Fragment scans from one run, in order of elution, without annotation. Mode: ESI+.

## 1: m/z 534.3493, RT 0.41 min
104.1078 6
112.8956 14
114.8915 10
136.9391 26
138.9381 6
218.9409 13
234.9153 17
236.9157 8
238.9125 6
272.8257 6
292.8759 17
294.8744 18
308.8520 11
316.9182 18
332.8939 12
334.8888 9
336.8939 9
436.8338 10
472.8523 7
488.8344 9
496.9000 5
534.3495 100

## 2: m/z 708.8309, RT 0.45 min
136.9389 14
218.9441 11
234.9167 36
316.9199 42
332.8945 52
414.8950 38
430.8706 9
512.8719 76
528.8485 12
610.8523 100
708.8269 82

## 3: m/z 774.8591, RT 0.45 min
136.9401 7
218.9422 11
234.9160 10
300.9468 12
316.9205 38
332.8922 11
334.8980 2
382.9522 3
398.9222 10
414.8949 13
480.9259 14
496.9031 33
512.8701 8
578.7440 3
578.9061 31
594.8810 42
610.8530 8
676.8832 24
677.0203 3
714.8004 2
774.8594 100

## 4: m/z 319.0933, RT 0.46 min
94.9287 5
122.9250 3
136.9392 26
138.9372 31
160.9007 1
176.8752 1
176.9300 1
218.9425 9
220.9019 4
220.9400 17
221.0344 1
234.9162 6
236.9157 10
274.9087 8
319.0961 100

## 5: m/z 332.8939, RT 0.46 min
136.9396 100
234.9168 79
332.8947 35

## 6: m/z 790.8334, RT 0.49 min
387.1778 12
404.2038 12
605.5524 100

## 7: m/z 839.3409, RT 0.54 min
425.1360 48
453.1670 100
839.3419 13

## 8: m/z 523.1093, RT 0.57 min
425.1354 100
455.1699 8

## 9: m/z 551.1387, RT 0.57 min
453.1675 100
551.1426 12

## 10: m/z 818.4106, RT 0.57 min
119.0849 10
281.1372 6
387.1802 26
404.2081 19
415.2118 100
432.2381 55
818.4142 33

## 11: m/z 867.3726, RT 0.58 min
453.1671 100
454.8836 16
867.3734 14

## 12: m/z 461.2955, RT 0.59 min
119.0840 48
120.0879 26
135.0784 15
136.0827 8
281.1353 6
282.1400 8
415.2095 12
416.2148 100

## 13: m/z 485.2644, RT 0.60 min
71.0607 31
119.0809 1
124.9929 1
283.1768 2
284.1846 2
425.1296 11
450.3747 2
468.3602 3
485.2621 100

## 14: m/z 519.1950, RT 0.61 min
437.1934 100
519.1949 17

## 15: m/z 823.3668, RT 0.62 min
409.1601 24
437.1940 100
823.3688 42

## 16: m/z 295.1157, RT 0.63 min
81.0711 5
97.0269 9
105.0694 14
107.0875 5
133.0644 100
133.1063 4
149.0276 4
151.0760 7
235.1665 6
249.2166 11
277.1036 4
277.2183 52
295.1158 70

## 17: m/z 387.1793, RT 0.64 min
105.0695 58
121.0642 11
147.0632 2
175.0148 9
267.1222 5
275.0670 3
281.1004 3
331.1298 29
387.1840 100

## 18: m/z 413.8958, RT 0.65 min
88.1093 22
108.0858 16
119.0854 100
134.0622 14
263.1268 32
263.1401 10
397.2604 8

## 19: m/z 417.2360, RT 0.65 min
119.0849 100
120.0884 66
121.0914 18
135.0793 10
136.0829 6

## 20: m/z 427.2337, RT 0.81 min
59.0619 22
283.1718 1
427.2347 100

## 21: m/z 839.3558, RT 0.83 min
425.1452 63
453.1682 100
455.1685 5
839.3541 41

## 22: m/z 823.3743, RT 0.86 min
407.1822 5
408.1845 8
409.1717 44
437.1928 100
438.1988 11
439.2014 7
453.1709 10
454.1697 6
455.1691 12
823.3777 97

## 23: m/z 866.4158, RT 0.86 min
435.1784 5
437.1937 17
438.1975 19
451.1550 18
451.2119 76
452.1562 13
452.2117 79
453.1706 30
454.1722 28
681.5861 6
866.4197 100

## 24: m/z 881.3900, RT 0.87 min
453.1702 19
467.1818 100
881.3941 40

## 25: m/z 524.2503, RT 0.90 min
331.1313 9
377.0923 4
387.1946 7
395.1010 16
433.1550 7
451.1658 100
507.2275 9
524.2565 26

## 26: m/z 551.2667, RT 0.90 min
59.0625 4
137.0688 3
155.1115 1
438.1929 1
451.1826 1
453.1681 14
475.1471 1
491.1248 7
491.1768 1
506.2213 1
534.2899 1
551.2653 100

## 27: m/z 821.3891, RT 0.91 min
407.1818 79
437.1929 100
453.1664 17
479.2417 4
821.3807 73

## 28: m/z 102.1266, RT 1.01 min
60.0467 100
60.0829 17
102.1275 84

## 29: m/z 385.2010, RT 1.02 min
133.0642 100
235.1275 5
235.1395 5
251.1269 51
367.1941 13
368.3869 5
385.2051 20

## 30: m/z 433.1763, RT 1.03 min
119.0853 36
120.0882 16
135.0799 12
136.0831 8
281.1389 6
282.1441 7
415.2116 6
416.2149 100
433.1800 8

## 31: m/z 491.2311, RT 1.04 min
59.0639 10
88.1080 1
144.9241 1
146.9831 2
213.1612 1
386.8712 2
409.1846 1
430.8453 3
432.2038 4
432.2447 4
456.2517 3
489.6982 4
491.2342 100

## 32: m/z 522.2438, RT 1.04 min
105.0696 14
119.0473 7
265.1044 11
385.1634 10
449.1559 11
505.2250 100

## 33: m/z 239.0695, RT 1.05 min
59.0520 15
77.0419 12
80.9459 20
89.0570 6
91.0510 8
98.9705 4
105.0313 45
109.0964 9
119.0834 8
127.0471 5
133.0869 14
155.0387 5
155.0510 13
163.0757 100
180.9740 24
221.1906 17

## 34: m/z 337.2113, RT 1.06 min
59.0621 72
133.0640 10
159.1171 7
187.1086 8
216.9517 4
279.0966 9
337.2155 100

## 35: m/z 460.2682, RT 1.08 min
119.0848 34
135.0800 11
159.1163 3
187.1104 4
281.1378 8
309.1685 3
415.2113 59
419.1790 3
425.2344 6
460.2714 100

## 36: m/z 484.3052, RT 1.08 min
88.1123 54
89.0607 13
102.1280 3
133.0853 18
177.1130 10
186.2231 3
283.1810 5
327.2017 45
379.3050 4
397.2134 5
424.1716 7
467.3561 79
484.3065 100

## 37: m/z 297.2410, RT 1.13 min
57.0735 5
121.0275 5
121.0997 6
133.0657 7
149.0221 100
150.0249 86
205.0840 12
206.0927 23
243.2078 5
261.2205 10
279.1787 4
279.2284 35
280.1611 36

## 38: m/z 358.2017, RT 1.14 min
59.0629 7
91.0540 4
115.0384 8
133.0638 5
149.0226 8
173.1307 18
191.1392 5
193.1245 8
205.0911 8
221.1168 6
229.0373 8
253.1492 10
256.9616 48
281.2563 6
297.9736 5
309.2435 11
313.1451 17
323.2596 10
323.2957 6
341.0909 100
341.2181 8
358.2035 82

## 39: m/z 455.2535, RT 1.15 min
59.0620 35
314.2325 2
455.2499 100

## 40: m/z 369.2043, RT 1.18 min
59.0624 9
88.1158 6
102.1205 3
103.0899 3
119.0830 25
133.0625 6
159.1167 3
164.9522 4
173.1286 5
219.0981 6
219.1391 19
274.2818 4
275.2694 13
277.1779 4
301.1463 17
309.2033 8
313.1084 5
319.2306 3
351.2676 5
351.2880 5
352.2245 3
369.2053 100

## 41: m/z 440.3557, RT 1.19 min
89.0577 5
133.0867 7
177.1146 4
283.1720 12
423.3323 50
440.3497 100

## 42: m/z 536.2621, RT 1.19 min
105.0691 11
133.0626 6
279.1234 14
337.0163 4
393.0886 14
399.1787 12
449.1527 10
519.2374 100
536.2626 53

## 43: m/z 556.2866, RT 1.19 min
177.1105 5
185.0774 7
213.1146 4
229.1456 5
257.1373 40
273.1316 14
285.0546 6
336.1529 4
354.1277 6
371.2311 14
380.1393 15
380.1591 13
397.1505 12
398.1519 16
398.1684 10
415.2833 5
496.1664 8
496.1953 6
496.2883 9
522.2774 11
522.2987 13
556.2849 100

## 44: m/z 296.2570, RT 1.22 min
149.0219 100
205.0838 20
279.1585 23

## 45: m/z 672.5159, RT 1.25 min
230.2496 4
274.2732 100
491.1597 4
509.2166 8
543.1778 12
590.3097 4
590.3326 10
592.3764 6
599.2544 25
655.3148 100
655.3591 5
672.5145 65

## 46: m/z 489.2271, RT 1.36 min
59.0619 26
105.0669 3
119.0837 5
120.0868 2
133.0624 2
134.0655 2
135.0812 2
234.1295 1
249.1099 8
250.1140 6
282.1475 2
291.1517 2
309.1689 1
310.1724 3
392.3419 2
415.2064 3
416.2054 4
416.2208 3
429.2210 2
431.1727 4
472.2859 14
489.2269 100

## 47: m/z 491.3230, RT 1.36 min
104.1059 1
166.0595 2
184.0716 10
215.1440 2
223.0494 4
271.2021 3
279.1133 2
319.0491 3
335.1841 3
375.1118 9
431.1765 35
491.3211 100

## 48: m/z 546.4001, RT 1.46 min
133.0842 2
165.0897 1
177.1117 1
184.0725 11
247.2036 2
291.2322 4
335.2600 1
403.2327 5
426.1539 2
485.2044 2
528.3435 1
529.2599 1
529.3764 26
546.3994 100

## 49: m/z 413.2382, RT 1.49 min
59.0621 100
69.0359 4
85.0299 28
85.0367 5
86.0321 12
88.1070 5
100.1158 5
119.0842 25
133.0598 11
133.0757 8
149.1286 6
203.1068 5
252.1906 22
270.2044 6
271.1537 23
279.1255 12
293.1667 9
301.1395 76
312.2533 6
353.1784 7
354.2708 10
378.3142 10

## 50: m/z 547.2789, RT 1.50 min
59.0617 10
119.0850 5
133.0869 2
134.0936 1
165.0887 1
177.1066 1
184.0719 10
185.0707 1
185.0802 2
269.1336 1
291.2325 1
292.2354 3
383.1427 2
404.2411 4
427.1453 1
487.2118 2
487.2304 1
529.3597 3
529.3885 2
530.3778 23
545.5428 2
547.2772 100

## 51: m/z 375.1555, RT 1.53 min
129.0685 4
129.0902 2
141.0644 6
142.0766 15
156.0967 4
157.0993 30
170.1560 2
173.0562 42
225.0825 17
256.9676 10
315.0183 3
375.1600 100

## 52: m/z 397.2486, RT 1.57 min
59.0616 33
107.0858 2
119.0260 4
119.0832 6
133.0602 6
165.0864 3
205.0826 2
207.0953 8
247.1243 1
256.9629 3
263.1263 4
271.1563 8
276.9555 1
296.1866 1
315.2381 1
361.3132 2
379.3205 8
397.2476 100

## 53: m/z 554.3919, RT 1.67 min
184.0719 11
478.3290 5
496.3392 100
554.3893 20

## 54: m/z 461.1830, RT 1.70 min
59.0629 5
119.0863 14
120.0899 10
147.1133 6
223.0526 8
281.1773 20
282.1415 8
297.1362 6
321.0256 10
335.1733 5
335.1924 4
341.2122 11
377.0916 14
377.1064 8
401.1500 12
401.2276 7
405.1195 18
405.1509 4
415.2010 4
416.2153 39
433.1549 56
461.1814 100

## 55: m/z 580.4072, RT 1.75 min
184.0719 19
301.1413 6
302.1439 6
522.3558 100
580.4057 16

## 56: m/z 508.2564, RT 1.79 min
229.0027 13
367.2834 100
435.1675 23
491.2317 20

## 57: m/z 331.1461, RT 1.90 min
205.0978 6
220.1240 76
223.1453 4
235.1475 100
313.1390 10
314.1501 5
331.1468 10

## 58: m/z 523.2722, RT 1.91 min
59.0620 9
104.1069 19
105.1100 6
184.0723 100
185.0748 27
340.2930 6
505.3446 60
523.2675 30

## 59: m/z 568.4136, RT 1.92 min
184.0718 26
492.3521 5
510.3548 100
568.4065 18

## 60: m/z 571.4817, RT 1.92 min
89.0591 16
133.0848 30
134.0879 7
177.1098 14
178.1122 6
221.1378 6
327.2012 4
371.2258 85
372.2295 100
554.4369 25

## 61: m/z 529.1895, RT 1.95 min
328.1862 3
329.2116 3
330.2098 3
473.1276 69
512.3952 3
529.1899 100

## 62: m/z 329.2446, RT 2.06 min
59.0618 1
95.0906 1
98.9838 10
174.9888 4
176.9880 2
186.1129 1
193.1219 1
201.1423 1
225.1066 1
250.9989 2
252.9984 3
269.2009 1
273.1940 1
311.2541 1
312.2897 1
329.2444 100

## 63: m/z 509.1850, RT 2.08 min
141.0653 2
159.0781 3
205.0384 3
223.0493 12
241.0632 4
279.1188 3
321.0262 6
323.0450 4
335.1651 2
367.2805 11
368.2890 55
378.1099 3
379.0948 5
379.1196 3
380.0978 8
397.0538 5
435.1582 2
436.1613 6
453.1207 29
492.2299 20
492.3433 6
509.1880 100

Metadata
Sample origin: Mus musculus
Strain: C57BL/6
Time: 24 weeks of age
Treatment: control diet
Material: sciatic nerve
Title: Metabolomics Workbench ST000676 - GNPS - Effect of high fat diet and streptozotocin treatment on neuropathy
